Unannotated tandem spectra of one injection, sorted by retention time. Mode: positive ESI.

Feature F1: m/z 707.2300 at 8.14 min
361.1796,0.17
362.1320,0.20
363.0972,0.18
437.2284,0.10
509.1985,0.14
525.1064,0.21
527.2976,0.13
528.2668,0.10
533.1281,0.16
541.2114,0.13
542.4044,0.15
543.2511,0.16
585.2424,0.09
597.2540,0.13
598.2494,0.08
613.3112,0.11
614.1745,0.28
645.2059,0.22
668.1067,0.09
669.2872,0.20
670.2443,0.73
671.0974,0.24
684.4830,0.71
685.4204,1.00
686.4175,0.68
687.3083,0.42
688.2056,0.34
689.1685,0.11

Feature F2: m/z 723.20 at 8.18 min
218.0975,0.07
219.1575,0.08
309.3320,0.11
379.1838,0.10
380.4116,0.07
381.1228,1.00
408.3157,0.05
409.2583,0.13
436.3214,0.06
519.2300,0.22
520.2993,0.07
541.1657,0.06
550.4581,0.06
551.5811,0.07
552.5595,0.06
590.7051,0.12
591.4966,0.09
624.4421,0.08
662.5137,0.14
663.5287,0.07
678.3442,0.05
689.2605,0.05
702.6031,0.11
703.5137,0.24
704.3665,0.31
705.3348,0.26
706.3976,0.65
707.4070,0.18

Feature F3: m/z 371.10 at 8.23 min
133.1484,0.06
177.1056,0.07
239.1823,0.15
256.1761,0.07
259.1268,0.08
272.2231,0.11
277.0392,0.27
279.1634,0.08
281.1522,0.60
283.2500,0.06
291.1352,0.22
309.0181,0.43
310.1116,0.08
311.1028,0.06
327.1573,0.08
337.0739,0.47
338.0916,0.10
339.1331,0.09
339.9013,0.08
351.1345,0.21
352.1490,0.20
353.1789,0.26
354.1545,0.17
355.1052,1.00
356.1000,0.09
359.9267,0.06
361.0725,0.12
361.8466,0.08

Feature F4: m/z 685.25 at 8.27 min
182.0717,0.06
325.0609,0.18
342.1887,0.09
343.1446,0.09
353.1667,0.20
365.2802,0.05
409.2057,0.08
434.2477,0.15
486.7498,0.40
498.3464,0.07
504.9129,0.12
513.5376,0.06
514.5098,0.06
515.2348,0.22
538.3241,0.11
581.2639,1.00
596.1608,0.07
643.2729,0.16
648.0974,0.05
648.8417,0.41
650.0667,0.08
651.2295,0.06
652.2086,0.05
665.2305,0.21
666.3091,0.24
667.2983,0.20
668.3512,0.44
669.4503,0.06

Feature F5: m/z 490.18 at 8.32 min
130.0676,0.09
147.1842,0.21
148.1658,0.68
263.1220,0.04
276.0493,0.07
281.1462,0.05
309.2159,0.05
319.3636,0.07
325.1553,0.04
327.1570,0.11
357.1297,0.06
371.3290,0.04
373.1848,0.05
397.8643,0.05
398.9894,0.10
400.3615,0.04
427.1357,0.04
444.0432,0.04
445.0589,0.04
456.2209,0.08
457.1456,0.04
458.1805,0.04
459.2730,0.04
470.3932,0.40
471.1321,1.00
472.1464,0.66
473.1833,0.31
474.1850,0.10

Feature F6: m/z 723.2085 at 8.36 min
218.1305,0.08
219.1476,0.08
309.3486,0.15
379.1495,0.11
380.4035,0.10
381.1132,1.00
408.4794,0.08
409.3591,0.10
436.3334,0.06
519.2467,0.29
520.3052,0.07
543.2797,0.06
550.3113,0.07
551.3361,0.08
567.3033,0.05
590.9188,0.22
624.4604,0.12
632.1002,0.07
662.4603,0.17
663.4856,0.09
687.3113,0.06
691.2002,0.07
702.4985,0.17
703.5286,0.32
704.3750,0.42
705.3098,0.29
706.4324,0.91
707.4736,0.18

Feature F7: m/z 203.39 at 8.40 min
72.0232,0.07
86.0293,0.96
87.1208,0.05
116.1041,0.05
129.0173,0.13
130.1341,0.05
132.1311,0.18
134.0200,0.17
143.0144,0.03
147.0930,0.06
148.1789,0.04
157.1382,0.12
158.0666,0.06
159.1996,0.04
161.0245,0.04
170.9738,0.06
172.0846,0.04
174.1707,0.05
175.0491,0.13
176.9684,0.03
183.1507,0.08
184.1514,0.11
185.0713,0.41
186.0773,0.32
187.0304,0.53
188.0422,1.00

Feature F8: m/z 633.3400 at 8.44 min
290.1620,0.14
291.1852,0.10
321.2072,0.18
405.2247,0.14
419.1963,0.09
423.2421,0.10
461.3896,0.11
482.9279,0.24
518.5522,0.10
542.1528,0.10
543.1625,0.17
573.2053,0.10
587.3506,0.10
588.3380,0.10
589.3367,0.10
596.2543,0.15
597.2656,0.23
598.3649,0.13
599.3199,0.16
600.4438,0.18
601.2750,0.38
602.2300,0.10
612.7472,0.12
613.4862,0.63
614.4529,0.79
615.3658,1.00
616.3007,0.58
617.2370,0.23

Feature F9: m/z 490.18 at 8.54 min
130.0968,0.11
147.0970,0.20
148.1151,0.61
263.1265,0.04
276.1211,0.07
309.2122,0.06
317.3614,0.05
319.3140,0.09
326.2074,0.05
327.1945,0.15
341.1716,0.05
342.2369,0.05
343.2138,0.05
357.2166,0.06
358.2261,0.04
373.1745,0.05
398.2092,0.06
399.1742,0.12
443.2333,0.05
444.2793,0.05
445.2083,0.05
456.1332,0.07
457.1951,0.04
470.4170,0.50
471.1418,1.00
472.1527,0.70
473.2263,0.26
474.3103,0.09

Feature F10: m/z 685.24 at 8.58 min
182.1674,0.07
325.1331,0.18
342.1664,0.10
343.1154,0.09
353.1826,0.23
365.1871,0.06
409.2691,0.09
434.1340,0.17
486.7972,0.56
487.9147,0.06
498.3667,0.06
504.8775,0.15
512.3226,0.07
514.3993,0.07
515.3043,0.28
538.3082,0.14
563.3345,0.08
581.2647,1.00
643.1769,0.22
647.2205,0.08
648.7908,0.73
650.1034,0.09
651.1624,0.08
665.2683,0.23
666.2582,0.29
667.2438,0.25
668.3087,0.46
669.3832,0.12

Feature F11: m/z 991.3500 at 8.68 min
325.1819,0.29
475.1671,0.29
485.1560,0.56
486.2437,0.44
487.0348,0.52
541.2003,0.42
647.2557,0.45
648.7237,1.00
738.7271,0.22
810.3943,0.63
811.0107,0.88
812.2322,0.24
813.3585,0.24
819.3889,0.31
828.5060,0.35
829.1707,0.26
863.4902,0.40
945.4945,0.24
953.4313,0.22
954.3773,0.26
956.4678,0.24
957.2793,0.21
958.5283,0.28
971.4429,0.94
972.4283,0.92
973.3596,0.67
974.3217,0.58
975.2567,0.24

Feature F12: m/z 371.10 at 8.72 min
177.1739,0.09
239.1956,0.25
254.1562,0.10
256.1283,0.13
272.1071,0.16
277.0032,0.46
279.2165,0.15
281.1630,1.00
283.1571,0.08
291.0343,0.38
292.0590,0.08
309.0673,0.71
310.1210,0.10
311.1017,0.07
325.1204,0.07
327.1627,0.08
337.0578,0.77
338.1668,0.14
339.1245,0.15
339.9810,0.16
351.1766,0.35
352.1482,0.29
353.1131,0.36
354.3587,0.40
355.1260,0.95
356.1552,0.10
360.3568,0.08
361.4167,0.20

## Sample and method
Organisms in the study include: Streptomyces cattleya RLe1, Streptomyces mobaraensis RLe3, Streptomyces albospinus RLe7, Kitsatospora nipponensis RLe10
Mass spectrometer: Thermo Finnigan LTQ-FT-ICR
Treatment: co-culture of RLe1 and RLe10
Medium: ISP-2 agar
Extract: acetonitrile:methanol 1:1
Data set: Lychnophora Endophytes Coculture 01
Repository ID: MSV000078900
